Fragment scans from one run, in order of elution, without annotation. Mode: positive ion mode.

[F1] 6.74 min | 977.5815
strong (>30%): 454.2909
medium (5-30%): 313.2744 314.2749 339.2861 436.2797 455.2984 456.3001 524.2986 630.6107 631.6213
weak (<5%): 184.0745 265.2693 340.2994 437.2949 632.6219 633.6310

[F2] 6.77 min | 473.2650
strong (>30%): 433.2302
medium (5-30%): 195.0019 313.2715 415.2195 434.2346
weak (<5%): 95.0628 97.0663 184.0732 197.1188 385.1649

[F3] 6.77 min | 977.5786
strong (>30%): 496.3374
medium (5-30%): 282.2773 313.2711 454.2908 455.3013 497.3424 498.3401 518.3197 519.3157 526.2895 630.6106 631.6177 632.6285
weak (<5%): 104.1063 184.0715 264.2653 265.2747 314.2770 339.2845 437.2910 454.3776 476.2714 528.2804 633.6322 650.6385

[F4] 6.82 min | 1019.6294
strong (>30%): 496.3374 497.3420
medium (5-30%): 184.0730 339.2867 522.3521 1017.6891
weak (<5%): 518.3148 523.3564 544.3370

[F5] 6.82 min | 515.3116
strong (>30%): 459.2448
medium (5-30%): 86.0964 99.0419 104.1057 146.9795 218.1632 219.1414 221.7719 313.2686 337.2024 340.2911 403.4583 478.3336 515.3107
weak (<5%): 133.0571 139.0782 172.1205 179.9765 195.0976 203.1052 242.1042 269.9820 330.2406 339.2883 362.2130 363.2823 385.1774 459.1687

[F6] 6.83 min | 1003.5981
strong (>30%): 184.0735 339.2882 480.3067 522.3532
medium (5-30%): 340.2912 481.3110 523.3576
weak (<5%): 185.0751 524.2986 524.3603

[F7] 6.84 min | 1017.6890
strong (>30%): 184.0734 496.3362 497.3401 522.3521 1017.6845
medium (5-30%): 339.2881 478.3284 523.3597 524.3609 544.3346
weak (<5%): 104.1065 185.0742 545.3398

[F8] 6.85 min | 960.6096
strong (>30%): 339.2866
medium (5-30%): 184.0720 340.2922 480.3040 481.3104 522.3552 523.3767 544.3333 545.3405
weak (<5%): 143.1216 302.2308 339.3586 485.2580 496.3342 524.3616 546.3372 778.8597 794.8522 914.2094

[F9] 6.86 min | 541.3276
strong (>30%): 146.9807 339.2875 485.2620
medium (5-30%): 104.1063 184.0731 240.0986 340.2908 361.2732 475.2097 486.2658 541.3251
weak (<5%): 164.9946 457.1965 522.3550

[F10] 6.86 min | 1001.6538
strong (>30%): 184.0731 522.3529
medium (5-30%): 339.2869 523.3574 544.3369
weak (<5%): 480.3063 504.3424

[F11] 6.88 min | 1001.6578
strong (>30%): 184.0735 480.3077 522.3517 523.3560
medium (5-30%): 339.2856 462.2983 481.3116 544.3334
weak (<5%): 482.3109 524.3566

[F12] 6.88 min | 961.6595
strong (>30%): 339.2887 480.3073
medium (5-30%): 184.0722 340.2921 462.2950 463.2972 481.3100 522.3541 523.3560
weak (<5%): 302.3062 419.2531 440.3132

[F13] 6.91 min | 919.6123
strong (>30%): 339.2890 440.3111 480.3073 481.3078
medium (5-30%): 340.2859 397.2758 419.2623 422.3047 438.2935 441.3118 462.2983 463.2997 482.3630
weak (<5%): 156.1091 265.2580 308.2890 357.1722 422.3741 483.3584 503.0479 504.3501 748.3546 864.1771 908.2369

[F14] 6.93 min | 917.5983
strong (>30%): 339.2866 438.2956 480.3068 482.3584
medium (5-30%): 340.2931 419.2549 439.2969 462.2951 481.3104 483.3598
weak (<5%): 284.2910 420.2863 463.2971 484.3589

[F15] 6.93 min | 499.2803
strong (>30%): 184.0730 459.2469
medium (5-30%): 104.1067 266.2820 339.2878 361.2687 441.2415 475.2166 496.3408 497.3515
weak (<5%): 88.0399 125.1286 186.0756 216.9763 228.9945 256.2593 290.1608 297.1721 337.1515 358.1482 395.3053 433.2036 439.2129 445.2661 454.3786 459.3712 464.3596 482.3562

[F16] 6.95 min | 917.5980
strong (>30%): 339.2866 438.2967 480.3056 482.3591
medium (5-30%): 104.1084 340.2917 419.2573 439.3033 462.2974 481.3100 483.3636 522.3551 544.3421
weak (<5%): 184.0726 216.0595 284.2954 308.2934 485.2637

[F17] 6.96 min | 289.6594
strong (>30%): 104.1062 184.0725 216.9793
medium (5-30%): 104.1309 112.9904 118.9256 121.0228 131.0041 136.9294 147.1212 149.0094 162.9436 167.0234 170.9198 190.9598 198.9655 206.9339 228.9777 235.0064 240.0998 242.1107 244.0260 246.9884 254.9857 256.0056 261.0198 273.0103 274.0101

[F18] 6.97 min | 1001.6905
strong (>30%): 480.3443 522.3544
medium (5-30%): 104.1069 184.0719 481.3476 482.3588 483.3640 523.3589 1001.6935
weak (<5%): 524.3612

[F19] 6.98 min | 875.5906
strong (>30%): 184.0737 438.2969 544.3386
medium (5-30%): 104.1083 214.1645 266.2960 395.2492 420.2880 439.2993 440.3025 465.2708 485.2677 502.3240 503.3221 522.3514 545.3463 612.0046 872.8373
weak (<5%): 187.1467 285.2936 364.2668 379.2444 443.2424 494.7908 603.5198 613.5542 664.3345 791.4250

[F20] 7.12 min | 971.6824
strong (>30%): 506.3589 508.3721 630.6198
medium (5-30%): 104.1075 184.0727 264.2696 265.2700 464.3120 507.3657 509.3817 510.3582 612.6077 628.6069 631.6248 632.6306 954.7322
weak (<5%): 282.2748 310.3105 365.3009 488.3130 511.3652 530.3566 614.6171 648.6209 955.7251 956.7488

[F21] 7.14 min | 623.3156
strong (>30%): 283.0188 341.3004 623.3188
medium (5-30%): 104.1103 111.0753 113.0601 137.0608 182.0882 184.0777 185.0527 203.0517 258.0416 265.0073 282.2847 311.1137 323.1418 342.3037 357.0518 443.2486 444.2469 445.2592 446.2594 446.3492 449.2489 461.2654 462.2737 477.2261 605.2974

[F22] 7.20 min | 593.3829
strong (>30%): 200.1363 211.2043 268.2279 319.1344 382.2663 467.3627 544.3453 577.1345
medium (5-30%): 104.1074 147.1142 172.0666 184.0731 201.1338 228.1340 240.1351 260.1996 269.2299 282.2795 285.1520 353.1951 355.1324 383.2738 450.3322 468.3572 495.3492 517.3248 527.3085 545.3425

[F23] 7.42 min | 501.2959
strong (>30%): 461.2611
medium (5-30%): 341.3048 443.2525 462.2608
weak (<5%): 195.0004 361.2695 363.2885 477.2296 495.2408

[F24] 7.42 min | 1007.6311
strong (>30%): 341.3025 482.3223 483.3235 524.3708
medium (5-30%): 184.0708 421.2708 464.3120 465.3173 484.3272 525.3729 526.3154
weak (<5%): 185.0835 274.0911 389.2908 422.2764 526.3743 860.5476

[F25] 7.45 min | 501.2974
strong (>30%): 461.2602
medium (5-30%): 122.0643 186.0855 225.1065 256.1571 267.2834 341.3016 361.2747 363.2888 371.2226 443.2538
weak (<5%): 105.0701 118.0868 131.0857 167.0716 203.1369 209.1131 212.0944 221.1524 269.2203 291.2245 307.2935 342.2958 359.2089 360.2535 380.2152 424.1670 459.2265

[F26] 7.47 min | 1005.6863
strong (>30%): 524.3679 525.3729
medium (5-30%): 184.0717 341.3034 506.3629 546.3478
weak (<5%): 104.1063 344.3097 464.3141 526.3777 547.3593

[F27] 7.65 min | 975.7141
strong (>30%): 510.3903
medium (5-30%): 264.2660 508.3763 509.3752 511.3924 630.6122 631.6125 632.6263
weak (<5%): 510.2880 512.4007

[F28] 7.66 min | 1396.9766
strong (>30%): 466.3273
medium (5-30%): 184.0710 467.3283 508.3798 509.3790 510.3911 511.3886 731.6086 732.5490 732.6121 733.5479 931.6514 932.6514
weak (<5%): 532.3808 693.5627 706.5820 734.6015 784.5303 933.6691

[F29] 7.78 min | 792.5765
strong (>30%): 184.0726 605.5480 606.5515
medium (5-30%): 185.0753 607.5545
weak (<5%): 265.2514 339.2857 788.6113 789.6165

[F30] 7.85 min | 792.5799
strong (>30%): 184.0727 605.5485
medium (5-30%): 185.0756 606.5531 607.5575
weak (<5%): 352.2826

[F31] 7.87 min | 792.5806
strong (>30%): 184.0724 605.5475
medium (5-30%): 185.0760 606.5513 607.5535
weak (<5%): 265.2524 341.3033 352.2842 788.6204

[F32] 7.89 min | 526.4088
strong (>30%): 255.2308 312.2885
medium (5-30%): 102.0927 104.1047 115.0351 123.1159 124.1176 184.0721 256.2320 313.2893 339.3058 341.3026 526.4079
weak (<5%): 87.0461 91.0536 125.0970 151.1467 338.3073 524.3869

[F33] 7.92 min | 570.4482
strong (>30%): 181.0968 237.1592
medium (5-30%): 163.1068 182.0982 184.0798 219.1747 238.1632 239.1576 293.2177 329.1505 330.1534 385.2080 386.2152 441.2769
weak (<5%): 133.0849 149.0650 442.2820

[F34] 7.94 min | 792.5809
strong (>30%): 184.0725 605.5486
medium (5-30%): 185.0749 606.5530 607.5565
weak (<5%): 339.2897 788.6172

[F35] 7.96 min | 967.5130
strong (>30%): 237.1248 628.5962
medium (5-30%): 120.0823 238.1226 442.2253 555.2643 629.6122 630.6263 663.4868 683.3199 686.2773 704.2790 705.2900 742.3929 761.3050 791.9403 804.3560 842.9641 881.4520 890.5020 899.0218 952.6937 954.7266 955.5399 956.0488 959.8428 960.1824 960.5405

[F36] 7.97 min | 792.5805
strong (>30%): 184.0726 605.5480
medium (5-30%): 185.0756 606.5527 607.5507
weak (<5%): 352.2857 788.6152

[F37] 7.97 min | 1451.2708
strong (>30%): 784.5884 786.5942 787.5899 788.6090
medium (5-30%): 561.4405 562.4324 705.5793 718.5674 720.5834 721.5924 730.5602 746.5901 748.5223 750.5394 757.5976 770.6030 785.5797 789.6074 789.6694 790.5679 790.6230 791.5634 792.5816 1439.2664 1440.2695 1441.8027 1448.1377 1451.2811

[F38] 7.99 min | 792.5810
strong (>30%): 184.0727 605.5475
medium (5-30%): 185.0763 606.5509 607.5536
weak (<5%): 792.5842

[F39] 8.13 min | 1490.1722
strong (>30%): 184.0714 744.5948 758.5667 759.5662 760.5830 786.6010 788.6136 824.6478 825.6564
medium (5-30%): 700.5319 703.5411 742.5623 745.6010 746.5987 748.6232 762.5906 766.5644 772.6102 774.6340 784.5881 787.6095 789.6217 790.6144 823.6328 826.6685 828.6766 828.7183 829.6893

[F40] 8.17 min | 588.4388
strong (>30%): 104.1067 124.9988 184.0719 588.4327
medium (5-30%): 86.0982 97.0623 105.1109 109.0999 118.0883 126.0568 138.0561 141.0611 144.0631 157.1032 166.0658 177.1598 186.0831 211.0905 220.1292 221.1072 233.0835 240.0980 264.2822 355.0677 403.3150 446.3570 466.2742 586.4214

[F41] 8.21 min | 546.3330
strong (>30%): 319.1089 375.1709
medium (5-30%): 263.0460 320.1091 337.1201 376.1752 393.1805 431.2348 432.2358 487.2997
weak (<5%): 372.3593 390.3818 544.3798

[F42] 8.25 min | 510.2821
strong (>30%): 453.2160 510.2877
medium (5-30%): 100.0725 104.1063 105.1091 141.0938 163.0686 181.0352 183.0564 224.1030 243.1136 253.1012 267.1208 280.1307 293.1678 303.1852 317.0114 323.1448 330.9792 337.1282 370.3359 391.3594 416.3528 439.3531 454.2126 478.2692

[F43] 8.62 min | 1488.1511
strong (>30%): 758.5683 759.5731 760.5807 761.5880 784.5923 786.5941
medium (5-30%): 184.0727 718.5779 734.5646 735.5771 736.5659 744.5895 745.5926 746.6008 762.6005 766.5619 770.6019 782.5528 785.5944 787.6033 788.6205 789.6107 822.6324 823.6279 824.6421 825.6564 826.6696 828.6832

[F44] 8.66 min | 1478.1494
strong (>30%): 744.6047 746.6088 812.6193 1476.1495 1478.1561
medium (5-30%): 184.0690 718.5579 719.5810 720.5862 721.6009 726.5392 727.5466 728.5557 729.5619 734.5721 735.5789 745.5804 747.6049 748.6168 752.5508 753.5532 758.5638 760.5891 761.5744 789.6173 813.6218 814.6871 815.6792

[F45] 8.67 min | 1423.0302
strong (>30%): 758.5685 760.5850 761.5920
medium (5-30%): 184.0735 718.5766 759.5733 762.5966
weak (<5%): 719.5779 720.5801 721.5940 766.5837

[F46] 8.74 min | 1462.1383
strong (>30%): 734.5704 758.5701 760.5789 761.5872
medium (5-30%): 184.0734 718.5754 720.5867 732.5482 732.5876 735.5649 736.5891 744.5959 745.5986 759.5750 762.5880 796.6176 797.6238 798.6274 800.6433 801.6498 802.6666 1462.1541
weak (<5%): 746.6001 747.6088 794.6027 795.6299 796.5493 800.6841

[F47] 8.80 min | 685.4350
strong (>30%): 685.4352
weak (<5%): 138.0560 141.1260 184.0741 204.0831 213.0721 263.1956 315.1578 316.3580 352.1791 383.1225 408.2038 440.2062 468.3607 495.2789 496.2642 497.2715 551.3325 552.3244 553.3292 554.2601 607.3920 608.3842 609.4048 664.4568 665.4754 666.4742 669.4155

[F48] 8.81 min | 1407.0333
strong (>30%): 744.5884 745.5930 746.6041
medium (5-30%): 184.0743 740.5518 743.5710 746.5425 747.6058 748.6047 748.6375
weak (<5%): 702.5501 744.5218 770.5948

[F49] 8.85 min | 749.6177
strong (>30%): 184.0729
medium (5-30%): 185.0759 361.2724 605.5494 606.5523
weak (<5%): 746.5991 747.6094

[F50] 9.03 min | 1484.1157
strong (>30%): 734.5667 758.5694 760.5850
medium (5-30%): 184.0748 728.5514 730.5676 735.5737 744.5909 746.5792 752.5465 753.5557 754.5547 755.5663 759.5625 761.5906 780.5829 784.5837 785.5834 786.6031 787.6008 822.6395 824.6583 825.6590 1480.1636 1481.1696 1482.1615
weak (<5%): 762.5829 1479.1418

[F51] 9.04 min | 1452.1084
strong (>30%): 184.0725 752.5633 784.5782 786.5970 787.6002 788.6094
medium (5-30%): 185.0765 337.2887 392.2939 702.5336 703.5435 718.5749 720.5854 721.5909 724.5247 726.5505 728.5626 734.5653 746.5943 748.5791 753.5667 754.5737 760.5955 785.5934 789.6051 792.5954 1450.1254 1452.0957

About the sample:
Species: Homo sapiens
Instrument: maXis
Clinical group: cystic fibrosis
Material: sputum
Method: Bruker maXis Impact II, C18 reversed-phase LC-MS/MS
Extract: ethyl acetate and methanol
Dataset: Longitudinal CF Sputum Samples
Keywords: Cystic Fibrosis
